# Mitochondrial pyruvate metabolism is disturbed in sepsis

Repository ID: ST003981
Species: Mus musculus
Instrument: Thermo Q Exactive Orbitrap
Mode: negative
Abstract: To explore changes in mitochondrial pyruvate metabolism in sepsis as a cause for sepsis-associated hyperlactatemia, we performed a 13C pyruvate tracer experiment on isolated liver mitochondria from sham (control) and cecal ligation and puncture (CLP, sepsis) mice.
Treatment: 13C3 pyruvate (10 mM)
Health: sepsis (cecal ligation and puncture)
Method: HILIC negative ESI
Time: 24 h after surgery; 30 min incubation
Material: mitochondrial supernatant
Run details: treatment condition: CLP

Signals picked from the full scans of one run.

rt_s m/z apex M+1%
1416 334.177 3.5e5 -
1416 209.137 3.1e5 -
1417 196.098 2.1e6 12
1419 99.009 9.3e5 -
1419 212.165 9.1e6 13
1419 267.179 2.4e6 -
1419 313.248 3.4e5 -
1419 293.222 3.0e5 -
1420 356.169 3.3e5 -
1420 329.206 5.5e5 -
1421 127.113 1.9e6 -
1421 168.139 1.1e6 -
1421 99.009 1.0e6 -
1421 199.097 9.1e5 -
1421 316.167 8.6e5 -
1422 369.274 3.2e5 -
1423 295.201 8.0e5 -
1423 344.169 4.9e5 -
1423 273.181 4.7e5 -
1423 284.113 4.6e5 -
1423 238.108 1.1e6 -
1423 208.098 7.2e5 -
1423 181.123 4.6e5 -
1423 359.253 3.9e5 -
1423 123.045 3.3e5 -
1423 183.139 3.1e5 -
1424 252.087 6.0e5 -
1424 271.129 3.5e5 -
1425 411.321 1.2e6 -
1425 99.009 9.0e5 -
1426 129.092 1.7e6 -
1426 323.196 3.1e5 -
1427 322.164 3.4e5 -
1427 265.131 3.2e5 -
1427 207.150 3.1e6 13
1428 355.222 4.2e5 -
1428 357.274 3.9e5 -
1428 412.325 3.6e5 -
1429 343.185 7.6e5 -
1429 340.303 3.1e5 -
1429 253.155 3.3e6 14
1429 220.097 2.2e6 14
1429 224.165 1.5e6 15
1429 264.123 1.5e6 -
1429 274.129 1.3e6 -
1429 229.144 7.2e5 -
1429 283.165 3.7e5 -
1429 385.305 3.2e5 -
1429 211.097 3.1e5 -
1430 141.092 1.0e7 9
1430 270.134 6.6e6 15
1430 343.222 3.9e5 -
1430 269.194 3.4e5 -
1431 223.082 1.3e6 -
1431 276.136 4.8e5 -
1431 467.312 4.5e5 -
1431 184.098 2.2e6 12
1431 243.170 3.2e5 -
1432 399.321 4.5e6 -
1432 123.082 1.5e6 -
1432 287.196 8.9e5 -
1432 300.180 9.6e6 16
1432 213.113 7.0e6 13
1432 206.155 3.7e5 -
1433 327.227 3.7e5 -
1434 285.253 6.9e5 -
1434 260.149 5.8e6 16
1434 225.113 5.8e5 -
1434 223.153 3.9e5 -
1436 242.175 8.7e6 14
1436 313.212 3.2e6 16
1436 242.132 1.4e6 -
1436 169.123 1.1e6 -
1436 299.233 7.0e5 -
1436 582.449 5.9e5 -
1438 192.139 1.1e6 -
1438 487.302 3.8e5 -
1438 515.297 3.0e5 -
1438 196.134 6.2e6 12
1438 224.092 2.6e6 -
1438 483.307 1.9e6 31
1438 283.173 4.6e5 -
1438 152.144 4.5e5 -
1439 222.149 2.7e6 -
1439 242.132 2.4e6 -
1439 485.322 1.3e6 -
1439 338.126 5.3e5 -
1439 241.155 4.7e5 -
1439 330.154 3.5e5 -
1439 483.271 6.5e5 -
1439 453.217 6.4e5 -
1439 242.100 3.2e5 -
1439 242.238 3.1e5 -
1440 242.146 2.4e6 -
1440 327.263 1.2e6 21
1440 216.132 3.2e5 -
1440 244.146 2.8e6 -
1440 243.136 1.5e6 -
1440 242.129 5.8e5 -
1440 278.115 5.4e5 -
1440 316.138 3.3e5 -
1440 205.071 3.0e5 -
1441 342.063 5.5e6 9
1441 471.307 7.7e5 -
1441 343.063 4.9e5 -
1441 242.126 4.6e5 -
1441 513.318 3.3e5 -
1441 327.116 3.2e5 -
1442 324.141 1.8e6 17
1442 355.258 1.6e6 -
1442 272.149 1.6e6 -
1442 507.269 8.2e5 30
1442 247.154 4.6e5 -
1442 494.333 3.8e5 -
1442 486.326 3.8e5 -
1442 570.412 3.4e5 -
1443 198.150 2.2e6 -
1443 354.190 1.3e6 -
1443 557.345 9.4e5 -
1443 305.134 7.5e5 -
1443 487.292 6.9e5 -
1443 239.148 5.2e5 -
1443 525.318 4.4e5 -
1443 380.246 3.9e5 -
1443 221.081 3.3e5 -
1443 114.092 1.6e6 -
1443 271.084 9.8e5 -
1443 253.191 7.1e5 -
1443 556.360 3.1e5 -
1444 452.213 3.4e6 -
1444 140.108 1.6e6 -
1444 537.318 1.5e6 -
1444 341.242 3.9e5 -
1444 497.286 3.8e5 -
1444 298.128 3.2e5 -
1444 201.113 3.1e5 -
1444 173.909 3.1e5 -
1444 274.201 2.2e6 20
1444 99.009 8.6e5 -
1444 242.151 6.7e5 -
1444 174.908 3.1e5 -
1444 366.261 3.0e5 -
1445 167.071 3.6e5 -
1445 331.230 3.4e5 -
1445 225.095 3.2e5 -
1445 304.175 3.2e5 -
1445 199.153 3.0e5 -
1446 251.131 6.6e5 -
1446 245.146 5.5e5 -
1446 97.066 5.3e5 -
1446 538.321 4.9e5 -
1446 356.261 3.6e5 -
1446 596.428 3.5e5 -
1446 340.068 3.0e5 -
1446 513.354 1.3e6 -
1446 280.154 6.0e5 -
1446 413.301 4.3e5 -
1446 542.353 3.4e5 -
1447 270.206 2.0e6 16
1447 166.051 3.4e5 -
1448 330.227 1.8e6 -
1448 315.227 4.3e5 -
1448 284.250 3.1e5 -
1449 73.029 5.1e6 -
1449 223.145 2.0e6 14
1449 527.334 7.2e5 -
1449 501.281 3.7e5 -
1449 199.108 3.7e5 -
1449 524.334 3.1e5 -
1450 209.067 4.0e6 7
1450 161.045 3.8e6 -
1450 281.186 1.3e6 -
1450 330.146 5.2e5 -
1450 514.358 3.1e5 -
1450 355.193 3.1e5 -
1450 271.173 6.0e5 -
1450 210.066 4.4e5 -
1450 178.087 3.1e5 -
1451 303.199 3.6e5 -
1451 324.191 6.8e5 -
1452 370.185 3.9e5 -
1452 343.185 3.4e5 -
1452 411.285 3.3e5 -
1452 253.144 3.1e5 -
1452 199.134 1.1e6 -
1453 270.087 1.5e6 -
1453 226.150 1.3e6 -
1453 541.349 1.1e6 -
1453 522.326 5.2e5 -
1454 497.359 9.7e5 33
1454 227.142 2.4e6 -
1454 102.932 3.7e5 -
1455 174.019 3.1e5 -
1455 469.291 1.0e7 28
1455 491.273 1.4e6 25
1455 284.102 7.0e5 -
1455 289.139 5.2e5 -
1455 453.278 5.1e5 -
1455 129.111 4.0e5 -
1456 436.218 7.6e6 -
